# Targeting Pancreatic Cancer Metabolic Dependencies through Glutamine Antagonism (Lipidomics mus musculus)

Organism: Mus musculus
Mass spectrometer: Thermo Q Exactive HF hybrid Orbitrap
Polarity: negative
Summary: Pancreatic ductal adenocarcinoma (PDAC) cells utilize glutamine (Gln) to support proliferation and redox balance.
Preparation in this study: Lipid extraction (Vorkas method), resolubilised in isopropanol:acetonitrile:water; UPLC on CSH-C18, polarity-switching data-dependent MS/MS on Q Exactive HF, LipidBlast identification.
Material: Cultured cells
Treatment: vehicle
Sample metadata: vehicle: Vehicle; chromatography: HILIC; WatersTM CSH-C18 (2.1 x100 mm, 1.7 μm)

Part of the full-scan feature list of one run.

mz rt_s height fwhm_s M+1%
352.213 156 1.0e4 12 -
409.245 156 9.6e3 13 -
379.269 156 9.5e3 10 -
482.349 156 8.2e3 7 -
480.491 156 7.6e3 8 -
452.338 158 7.2e4 7 19
827.689 158 5.1e4 7 55
491.359 158 5.0e4 8 16
813.674 158 4.9e4 7 68
505.375 158 3.8e4 10 -
762.569 158 3.5e4 5 -
480.369 158 3.1e4 7 -
776.584 158 3.1e4 5 68
668.527 158 3.0e4 7 44
451.189 158 2.8e4 7 -
578.275 158 2.4e4 10 29
419.320 158 2.3e4 9 -
799.658 158 2.1e4 7 -
739.444 158 2.1e4 9 50
469.328 158 2.0e4 9 -
465.063 158 2.0e4 9 -
373.282 158 1.7e4 5 -
969.622 158 1.7e4 8 -
467.312 158 1.7e4 8 -
508.364 158 1.7e4 5 -
449.361 158 1.5e4 8 -
438.323 158 1.5e4 8 -
358.151 158 1.4e4 9 -
887.618 158 1.4e4 8 -
632.563 158 1.4e4 5 -
646.578 158 1.4e4 7 -
395.125 158 1.3e4 8 -
494.970 158 1.2e4 17 -
448.245 158 1.1e4 14 -
421.260 158 1.0e4 5 -
803.645 158 1.0e4 8 -
464.009 158 9.6e3 8 -
963.664 158 9.4e3 7 -
371.066 158 9.4e3 9 -
420.966 158 9.3e3 17 -
481.278 158 8.1e3 8 -
498.308 158 7.3e3 8 -
590.989 158 6.6e3 20 -
358.946 158 6.5e3 10 -
654.511 159 4.7e4 7 57
841.704 159 4.5e4 7 65
449.313 159 2.9e4 8 -
483.344 159 2.8e4 8 -
451.531 159 2.3e4 8 -
474.299 159 1.9e4 9 -
435.275 159 1.8e4 5 -
488.315 159 1.7e4 9 -
464.338 159 1.6e4 7 -
474.289 159 1.6e4 9 -
498.359 159 1.5e4 5 -
464.374 159 1.4e4 7 -
586.334 159 1.2e4 8 -
404.267 159 8.7e3 10 -
771.603 159 8.5e3 8 -
365.233 159 6.9e3 12 -
450.194 160 2.7e4 8 -
429.289 160 2.5e4 10 34
433.336 160 1.8e4 12 36
488.305 160 1.8e4 9 -
460.354 160 1.4e4 7 -
393.285 160 1.4e4 13 -
352.978 160 1.3e4 16 -
391.174 160 1.2e4 12 -
625.336 160 1.2e4 12 -
600.350 160 1.1e4 8 -
393.294 160 1.1e4 9 -
447.064 160 1.0e4 10 -
387.026 160 1.0e4 12 -
351.084 160 7.8e3 10 -
564.259 160 7.4e3 10 -
351.145 160 7.1e3 12 -
580.363 161 6.3e4 8 33
479.284 161 2.9e4 9 31
426.982 161 2.8e4 16 -
477.345 161 2.3e4 10 -
566.347 161 2.1e4 6 -
508.985 161 1.7e4 16 -
412.967 161 1.2e4 26 -
421.299 161 1.2e4 10 -
373.045 161 1.1e4 10 -
553.295 161 1.1e4 12 -
592.291 161 1.1e4 12 -
506.377 161 1.0e4 4 -
540.331 163 4.1e4 8 34
462.261 163 1.7e4 22 -
480.310 164 1.4e4 7 -
622.335 164 1.1e4 7 36
681.324 164 9.9e3 7 -
636.351 164 9.2e3 7 -
460.245 164 6.3e3 16 -
524.300 165 2.0e4 8 29
358.239 168 8.3e3 7 -
590.381 169 8.3e3 8 -
573.391 171 5.5e4 8 31
655.395 171 1.9e4 8 27
452.279 171 1.6e4 8 22
513.370 171 1.6e4 8 30
586.401 171 1.2e4 9 -
669.411 171 1.1e4 9 39
563.362 171 7.5e3 8 39
506.326 171 6.2e3 8 25
401.087 172 4.8e4 7 14
461.108 172 1.2e4 7 -
737.399 172 8.3e3 8 29
461.292 177 1.8e4 8 27
485.339 177 7.3e3 8 30
447.276 177 7.3e3 7 -
437.247 177 6.6e3 8 -
355.228 178 5.0e4 7 24
444.204 178 2.1e4 9 29
400.213 178 6.3e3 7 -
478.295 180 3.4e4 8 29
538.352 182 1.4e4 8 31
387.276 184 1.2e4 9 25
384.180 185 1.8e4 6 16
381.205 185 1.8e4 8 28
367.190 185 1.4e4 8 23
357.161 185 7.5e3 8 32
449.193 185 6.9e3 8 -
463.209 185 6.5e3 6 -
695.314 186 2.9e4 8 41
446.386 186 1.4e4 8 32
585.342 186 7.3e3 9 -
373.296 186 6.8e3 6 -
698.288 187 1.0e4 8 40
413.247 189 2.5e4 8 27
526.352 189 2.3e4 8 22
423.276 189 2.2e4 8 28
478.391 189 1.4e4 10 27
466.331 189 1.1e4 8 28
608.356 189 8.2e3 8 -
436.284 191 5.7e4 8 -
481.300 193 8.1e3 8 33
566.384 195 5.5e4 8 31
463.308 195 1.2e4 6 -
492.347 195 6.3e3 6 -
552.368 197 1.4e4 8 33
614.405 197 6.5e3 6 -
435.291 198 2.1e4 8 33
413.292 198 1.3e4 9 26
520.303 198 1.1e4 8 24
462.300 199 2.0e4 8 -
421.318 202 8.6e3 7 29
464.315 206 6.9e4 8 25
504.204 206 2.8e4 7 35
463.290 206 1.1e4 7 -
491.296 206 1.1e4 11 45
546.319 206 7.9e3 9 -
553.875 207 3.8e4 7 -
539.860 207 1.7e4 7 -
451.844 207 1.0e4 7 -
553.912 207 9.3e3 10 -
549.881 207 7.0e3 10 -
422.932 207 6.5e3 10 -
469.854 207 6.2e3 16 -
581.327 208 1.5e4 6 35
587.508 208 1.2e4 9 58
357.223 208 9.3e3 9 35
375.985 208 8.8e3 14 -
537.017 208 6.7e3 10 -
505.376 210 7.1e4 6 -
454.346 210 7.0e4 6 39
440.330 210 6.1e4 6 35
481.364 210 5.3e4 6 33
467.349 210 5.2e4 6 38
457.321 210 3.3e4 6 31
491.360 210 2.8e4 8 27
449.313 210 2.1e4 8 28
419.320 210 1.5e4 10 19
393.286 210 1.4e4 21 23
480.370 210 1.3e4 5 -
883.752 210 1.3e4 5 51
387.026 210 1.3e4 10 -
739.444 210 1.2e4 6 48
606.306 210 1.2e4 8 46
440.284 210 1.1e4 6 -
516.336 210 1.0e4 6 -
494.385 210 1.0e4 4 -
519.311 210 1.0e4 6 -
502.321 210 9.7e3 6 -
409.245 210 9.7e3 9 -
869.736 210 9.0e3 5 76
352.213 210 8.7e3 17 -
393.295 210 8.5e3 10 -
421.299 210 8.5e3 6 -
351.084 210 8.3e3 6 -
551.880 210 8.1e3 10 -
698.912 210 8.0e3 13 -
696.558 210 7.8e3 6 -
469.266 210 7.7e3 10 -
447.333 210 7.7e3 8 -
407.188 210 7.5e3 35 -
358.946 210 7.4e3 8 -
516.346 210 7.3e3 5 -
546.378 210 7.3e3 5 -
432.298 210 6.3e3 6 -
391.125 210 6.2e3 7 -
358.995 211 4.4e4 14 11
440.998 211 2.6e4 52 81
455.014 211 2.2e4 9 126
674.610 211 1.2e4 6 59
523.001 211 1.2e4 14 -
430.301 211 1.1e4 6 -
660.594 211 1.0e4 6 -
620.322 211 9.6e3 8 58
358.151 211 9.4e3 10 -
373.045 211 9.3e3 9 26
371.066 211 7.6e3 9 -
493.052 211 7.4e3 6 -
426.934 211 7.0e3 10 -
365.233 211 6.9e3 9 -
409.236 211 6.8e3 6 -
395.220 211 6.7e3 5 -
447.064 211 6.6e3 18 -
628.382 211 6.4e3 6 -
614.366 211 6.2e3 8 -
554.516 212 2.2e4 5 -
425.291 212 1.4e4 5 -
415.262 212 1.1e4 6 -
439.307 214 4.2e4 6 28
397.184 214 1.4e4 6 -
455.317 216 6.4e3 5 -
568.363 217 3.8e4 8 25
367.228 217 1.4e4 7 -
664.382 217 1.1e4 7 42
732.370 217 6.3e3 5 -
379.265 219 2.6e4 7 28
650.367 219 1.4e4 7 31
508.341 219 1.3e4 8 29
585.354 219 8.5e3 5 19
472.235 220 3.8e4 5 28
443.296 221 3.8e4 7 38
501.315 221 8.3e3 8 40
393.295 221 7.0e3 19 -
608.395 223 1.1e4 8 29
485.070 225 6.1e4 7 17
433.318 225 5.9e4 7 25
409.273 225 3.5e4 7 23
419.302 225 2.7e4 5 17
463.290 225 2.5e4 7 27
527.080 225 7.6e3 5 -
396.291 225 7.2e3 5 -
388.211 227 7.3e3 7 -
371.221 227 6.9e3 7 -
562.314 227 6.7e3 7 -
425.292 228 2.4e4 5 22
415.263 228 2.4e4 5 28
385.237 228 1.1e4 7 -
405.224 231 2.5e4 7 20
419.240 231 2.0e4 7 20
487.227 231 1.8e4 7 25
587.509 231 1.2e4 5 40
465.323 231 1.1e4 7 24
501.243 231 9.2e3 7 25
569.231 231 9.1e3 8 27
555.215 231 8.9e3 8 18
473.212 231 8.4e3 7 21
440.285 231 8.4e3 5 -
395.195 231 6.9e3 7 -
486.251 232 1.1e4 5 30
401.291 239 4.3e4 7 22
391.263 239 3.3e4 7 21
389.292 239 2.0e4 7 25
566.384 239 9.2e3 7 32
361.237 240 2.6e4 7 22
364.211 240 1.2e4 7 -
429.224 240 6.8e3 7 -
393.280 243 1.4e4 21 -
372.312 244 2.8e4 7 25
358.297 244 1.0e4 5 -
711.291 245 1.3e4 7 33
568.399 247 2.4e4 7 31
523.263 248 5.7e4 7 31
629.312 248 4.1e4 7 37
553.876 248 3.0e4 5 17
697.299 248 2.1e4 7 35
797.581 248 1.6e4 7 53
605.267 248 1.6e4 7 37
683.284 248 1.6e4 7 -
779.303 248 1.3e4 4 -
650.356 248 1.3e4 5 -
563.272 248 9.8e3 7 36
539.860 248 9.7e3 9 -
765.287 248 9.0e3 5 -
553.912 248 8.7e3 8 -
551.880 248 7.4e3 9 -
469.854 248 6.8e3 4 -
563.303 248 6.6e3 5 -
615.296 249 4.1e4 7 36
585.254 249 2.8e4 7 -
632.286 249 1.4e4 7 -
711.315 249 1.2e4 7 43
639.271 249 8.7e3 5 -
608.242 249 8.3e3 7 -
687.271 249 7.0e3 5 -
464.315 251 4.1e4 8 -
641.092 251 8.3e3 8 34
683.103 251 7.1e3 5 -
441.323 255 1.4e4 17 23
466.331 259 3.3e4 7 20
417.323 260 9.3e3 7 32
435.333 261 2.2e4 7 22
425.305 261 1.3e4 7 -
839.125 263 3.7e4 5 50
389.328 263 1.4e4 7 -
943.377 265 4.5e4 6 57
919.333 265 6.4e3 5 -
946.352 267 2.7e4 6 64
929.361 267 1.0e4 6 51
461.349 269 1.3e4 6 -
415.344 269 7.2e3 8 -
451.320 269 6.6e3 6 -
506.422 270 1.3e4 6 33
713.132 270 1.0e4 7 41
459.291 272 2.2e4 7 40
842.099 276 1.7e4 7 36
443.973 276 6.7e3 125 -
395.296 277 3.4e4 10 37
350.936 277 1.2e4 403 32
468.971 277 9.5e3 7 -
448.344 277 7.6e3 5 -
576.974 277 6.3e3 25 -
389.302 278 6.3e4 8 28
582.548 278 5.9e4 9 42
610.579 278 1.4e4 7 -
364.952 278 1.2e4 12 26
393.286 278 1.2e4 79 -
393.295 278 8.8e3 28 -
416.954 278 8.2e3 113 -
457.989 278 8.1e3 119 -
431.273 278 7.6e3 8 -
361.970 278 7.3e3 88 -
391.265 278 6.9e3 32 -
630.548 278 6.6e3 5 -
500.927 278 6.5e3 10 -
401.144 278 6.3e3 8 -
797.115 282 5.2e4 7 47
825.110 282 3.0e4 7 45
553.876 282 2.7e4 5 -
419.240 284 4.2e4 9 25
487.227 284 2.9e4 9 31
501.243 284 1.9e4 8 26
569.231 284 1.7e4 7 22
473.211 284 1.4e4 9 27
615.460 284 1.4e4 7 -
555.215 284 1.3e4 14 -
413.223 284 1.2e4 9 24
375.183 284 9.5e3 8 -
477.198 284 8.1e3 8 30
637.218 284 7.3e3 9 20
429.199 284 6.4e3 13 -
405.224 285 4.3e4 9 24
587.509 285 2.8e4 8 38
533.456 285 2.0e4 7 39
440.284 285 1.9e4 8 16
422.214 285 1.5e4 8 -
395.195 285 1.3e4 8 -
391.208 285 9.4e3 7 -
481.210 285 8.8e3 7 -
479.168 285 8.7e3 8 -
504.218 285 8.4e3 7 -
683.447 285 7.6e3 8 -
651.234 285 7.3e3 7 -
355.159 285 6.8e3 7 -
495.226 285 6.7e3 8 -
545.186 285 6.6e3 9 -
385.237 288 6.9e3 17 -
437.305 291 5.4e4 7 29
447.334 291 3.2e4 7 29
464.323 291 9.8e3 7 42
366.227 294 4.5e4 8 20
431.240 294 2.6e4 8 18
445.255 294 2.4e4 7 22
513.243 294 1.4e4 8 34
613.525 294 1.1e4 8 45
527.259 294 9.9e3 8 -
466.300 294 8.2e3 8 28
499.228 294 8.1e3 8 -
421.211 294 8.0e3 5 -
595.247 294 7.1e3 7 -
581.231 294 7.0e3 8 -
448.230 294 6.9e3 8 30
401.328 297 2.0e4 7 29
369.241 297 1.1e4 34 -
459.337 298 2.4e4 7 33
469.365 298 2.0e4 7 23
483.381 299 4.0e4 7 33
486.356 299 3.5e4 7 25
485.070 302 1.0e4 5 -
485.070 311 3.2e4 7 14
995.148 311 8.9e3 7 66
417.323 313 3.8e4 7 25
527.080 313 8.3e3 7 28
815.489 313 6.4e3 8 56
407.296 318 8.1e3 8 28
